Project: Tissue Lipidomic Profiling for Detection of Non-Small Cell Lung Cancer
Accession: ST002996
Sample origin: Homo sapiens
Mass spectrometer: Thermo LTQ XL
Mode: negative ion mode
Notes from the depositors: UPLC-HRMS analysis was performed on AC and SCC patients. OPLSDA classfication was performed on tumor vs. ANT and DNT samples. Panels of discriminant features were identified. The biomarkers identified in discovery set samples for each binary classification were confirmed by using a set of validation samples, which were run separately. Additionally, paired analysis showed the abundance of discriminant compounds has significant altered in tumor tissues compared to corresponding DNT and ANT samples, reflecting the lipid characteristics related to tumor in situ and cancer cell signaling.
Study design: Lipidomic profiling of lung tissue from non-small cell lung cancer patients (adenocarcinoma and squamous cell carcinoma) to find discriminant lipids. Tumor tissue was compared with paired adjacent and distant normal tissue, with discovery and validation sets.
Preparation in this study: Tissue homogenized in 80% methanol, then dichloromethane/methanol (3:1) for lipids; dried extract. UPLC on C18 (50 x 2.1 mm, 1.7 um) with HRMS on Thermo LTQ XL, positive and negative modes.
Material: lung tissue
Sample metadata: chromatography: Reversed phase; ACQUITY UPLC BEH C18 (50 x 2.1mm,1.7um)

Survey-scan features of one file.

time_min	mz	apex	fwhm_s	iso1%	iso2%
0.53	360.9736	4.6e5	9	-	-
0.53	427.1212	4.6e5	11	-	-
0.53	369.1554	4.1e5	11	-	-
0.53	580.2520	3.9e5	14	-	-
0.53	198.0396	3.6e5	17	-	-
0.53	110.8974	3.5e5	9	-	-
0.53	227.9824	3.5e5	11	-	-
0.53	127.0497	3.5e5	11	-	-
0.53	308.9603	3.5e5	9	-	-
0.53	176.0083	3.3e5	13	-	-
0.53	211.9697	3.3e5	6	-	-
0.53	196.0216	3.2e5	11	-	-
0.53	214.9695	3.2e5	7	-	-
0.53	248.0534	3.1e5	13	-	-
0.53	208.0604	3.0e5	17	-	-
0.53	279.0883	3.0e5	11	-	-
0.53	218.0812	3.0e5	11	-	-
0.53	351.1212	3.0e5	11	-	-
0.53	328.8376	2.9e5	7	-	-
0.53	387.1138	2.8e5	19	-	-
0.53	361.1038	2.7e5	9	-	-
0.53	127.0385	2.6e5	16	-	-
0.53	317.9402	2.5e5	6	-	-
0.53	194.0446	2.5e5	10	-	-
0.53	116.0701	2.4e5	12	-	-
0.53	367.1569	2.4e5	12	-	-
0.53	164.0340	2.3e5	17	-	-
0.53	217.0515	2.3e5	9	-	-
0.53	167.0338	2.3e5	14	-	-
0.53	148.0423	2.1e5	12	-	-
0.53	234.8470	2.1e5	6	-	-
0.53	243.9570	2.1e5	6	-	-
0.53	199.0325	1.9e5	9	-	-
0.53	349.1056	1.6e5	15	-	-
0.53	383.1134	1.6e5	13	-	-
0.55	282.9571	6.4e5	9	-	-
0.55	332.9215	6.2e5	11	-	-
0.55	333.1101	5.8e5	9	-	-
0.55	131.0447	5.7e5	13	-	-
0.55	241.9596	5.6e5	11	-	-
0.55	429.1371	5.5e5	11	-	-
0.55	317.1149	5.4e5	11	-	-
0.55	421.1472	5.1e5	9	-	-
0.55	397.1476	5.0e5	6	-	-
0.55	223.0966	4.8e5	11	-	-
0.55	184.0966	4.8e5	14	-	-
0.55	299.1492	4.7e5	12	-	-
0.55	253.1075	4.6e5	9	-	-
0.55	103.0384	4.4e5	12	-	-
0.55	241.1073	4.3e5	11	-	-
0.55	257.1008	4.2e5	9	-	-
0.55	243.1037	4.2e5	6	-	-
0.55	251.9884	4.1e5	14	-	-
0.55	335.1259	4.1e5	10	-	-
0.55	283.1181	4.1e5	9	-	-
0.55	546.2465	4.1e5	11	-	-
0.55	137.0229	4.0e5	15	-	-
0.55	366.9186	4.0e5	9	-	-
0.55	400.9083	3.9e5	11	-	-
0.55	114.0227	3.8e5	9	-	-
0.55	113.0228	3.8e5	16	-	-
0.55	299.1034	3.6e5	9	-	-
0.55	596.2468	3.6e5	14	-	-
0.55	143.0699	3.6e5	15	-	-
0.55	227.1280	3.5e5	13	-	-
0.55	291.1453	3.5e5	9	-	-
0.55	196.9458	3.3e5	13	-	-
0.55	153.0543	3.3e5	14	-	-
0.55	338.8662	3.3e5	11	-	-
0.55	315.1250	3.0e5	6	-	-
0.55	138.0545	3.0e5	11	-	-
0.55	239.0917	3.0e5	14	-	-
0.55	324.8899	2.9e5	9	-	-
0.55	237.0756	2.8e5	11	-	-
0.55	139.0386	2.8e5	18	-	-
0.55	387.1659	2.7e5	9	-	-
0.55	363.1194	2.7e5	13	-	-
0.55	335.0607	2.7e5	13	-	-
0.55	315.1444	2.6e5	10	-	-
0.55	134.0596	2.5e5	11	-	-
0.55	327.9691	2.4e5	11	-	-
0.55	165.0544	2.4e5	13	-	-
0.55	144.0440	2.4e5	17	-	-
0.55	273.1339	2.3e5	16	-	-
0.55	221.9985	2.3e5	13	-	-
0.55	304.0019	2.3e5	13	-	-
0.55	232.0252	2.3e5	11	-	-
0.55	190.0533	2.3e5	9	-	-
0.55	348.8952	2.2e5	6	-	-
0.55	181.0494	2.1e5	21	-	-
0.55	238.0245	2.1e5	6	-	-
0.55	317.1601	1.9e5	13	-	-
0.55	617.1539	1.9e5	13	-	-
0.55	303.1445	1.8e5	10	-	-
0.55	305.1154	1.8e5	10	-	-
0.55	351.1440	1.8e5	11	-	-
0.55	144.0651	1.7e5	16	-	-
0.55	229.1072	1.5e5	13	-	-
0.56	209.1173	6.1e5	11	-	-
0.56	562.2410	5.1e5	11	-	-
0.56	145.0855	5.1e5	13	-	-
0.56	255.1230	5.0e5	11	-	-
0.56	329.1602	4.6e5	10	-	-
0.56	241.0911	4.6e5	17	-	-
0.56	251.1281	4.5e5	13	-	-
0.56	151.0386	4.2e5	10	-	-
0.56	217.0110	4.2e5	9	-	-
0.56	183.1014	4.1e5	10	-	-
0.56	211.0965	4.1e5	9	-	-
0.56	261.1126	3.4e5	7	-	-
0.56	125.0956	3.4e5	10	-	-
0.56	578.2363	3.3e5	13	-	-
0.56	313.1287	3.3e5	12	-	-
0.56	213.1122	3.2e5	11	-	-
0.56	178.0496	3.2e5	11	-	-
0.56	180.0652	3.1e5	13	-	-
0.56	243.1229	3.1e5	10	-	-
0.56	112.9809	2.9e5	17	-	-
0.56	468.8961	2.9e5	9	-	-
0.56	255.0862	2.8e5	14	-	-
0.56	141.0904	2.8e5	14	-	-
0.56	257.1389	2.7e5	10	-	-
0.56	295.1178	2.6e5	12	-	-
0.56	337.1653	2.5e5	10	-	-
0.56	217.1071	2.4e5	18	-	-
0.56	365.1962	2.1e5	12	-	-
0.56	185.0807	2.0e5	17	-	-
0.56	152.0339	1.9e5	21	-	-
0.56	209.0806	1.9e5	18	-	-
0.56	279.0998	1.9e5	6	-	-
0.56	235.0968	1.7e5	10	-	-
0.56	179.0337	1.7e5	17	-	-
0.56	141.0178	1.5e5	17	-	-
0.60	181.0857	4.7e5	10	-	-
0.60	564.2572	4.6e5	13	-	-
0.60	345.1549	4.5e5	12	-	-
0.60	242.1754	4.2e5	17	-	-
0.60	283.1543	4.1e5	11	-	-
0.60	269.1388	4.0e5	11	-	-
0.60	221.1174	3.9e5	10	-	-
0.60	171.1013	3.8e5	19	-	-
0.60	464.2758	3.8e5	7	-	-
0.60	143.1063	3.5e5	10	-	-
0.60	548.2625	3.4e5	13	-	-
0.60	162.0547	3.0e5	13	-	-
0.60	271.1182	2.7e5	11	-	-
0.60	179.1065	2.7e5	13	-	-
0.60	594.2319	2.4e5	15	-	-
0.60	361.1782	2.2e5	7	-	-
0.60	395.1830	2.2e5	9	-	-
0.60	181.1221	2.0e5	12	-	-
0.60	525.2303	2.0e5	10	-	-
0.60	166.0497	1.9e5	10	-	-
0.60	341.1965	1.5e5	13	-	-
0.63	465.0258	6.3e5	10	-	-
0.63	517.0839	5.7e5	9	-	-
0.63	237.1124	4.0e5	13	-	-
0.63	420.2495	3.6e5	11	-	-
0.63	235.1331	3.0e5	9	-	-
0.63	475.0543	3.0e5	11	-	-
0.63	247.1333	3.0e5	14	-	-
0.63	253.1438	2.9e5	10	-	-
0.63	374.2440	2.4e5	9	-	-
0.63	351.2172	2.4e5	13	-	-
0.63	309.1511	2.3e5	9	-	-
0.63	167.1065	2.1e5	11	-	-
0.63	325.2015	1.9e5	11	-	-
0.63	348.2306	1.7e5	11	-	-
0.63	339.1806	1.6e5	14	-	-
0.63	115.0749	1.4e5	11	-	-
0.67	532.2667	5.3e5	12	44	-
0.67	239.1280	4.5e5	14	-	-
0.67	349.2016	3.7e5	11	-	-
0.67	211.1330	3.5e5	11	-	-
0.67	692.1224	3.0e5	9	-	-
0.67	267.1133	2.2e5	7	-	-
0.67	185.1170	2.2e5	11	-	-
0.67	327.2171	2.1e5	13	-	-
0.67	110.9836	2.0e5	17	-	-
0.67	530.2516	1.6e5	11	-	-
0.67	307.1908	1.2e5	12	-	-
0.67	726.1027	1.1e5	9	-	-
0.69	297.1522	4.7e5	9	-	-
0.69	333.1349	3.4e5	9	-	-
0.69	223.1330	2.4e5	16	-	-
0.69	377.1608	1.6e5	9	-	-
0.69	387.2860	1.4e5	9	-	-
0.69	237.1489	1.3e5	11	-	-
0.69	236.1045	1.2e5	20	-	-
0.69	459.2565	1.2e5	14	-	-
0.69	361.2378	1.0e5	12	-	-
0.71	222.1125	5.5e5	11	-	-
0.71	516.2720	5.2e5	13	-	-
0.71	612.9561	3.6e5	9	-	-
0.71	333.2066	2.8e5	16	-	-
0.71	259.0217	2.6e5	49	-	-
0.71	353.1501	2.4e5	7	-	-
0.71	277.1439	1.9e5	12	-	-
0.71	514.2563	1.9e5	7	-	-
0.71	363.2169	1.2e5	11	-	-
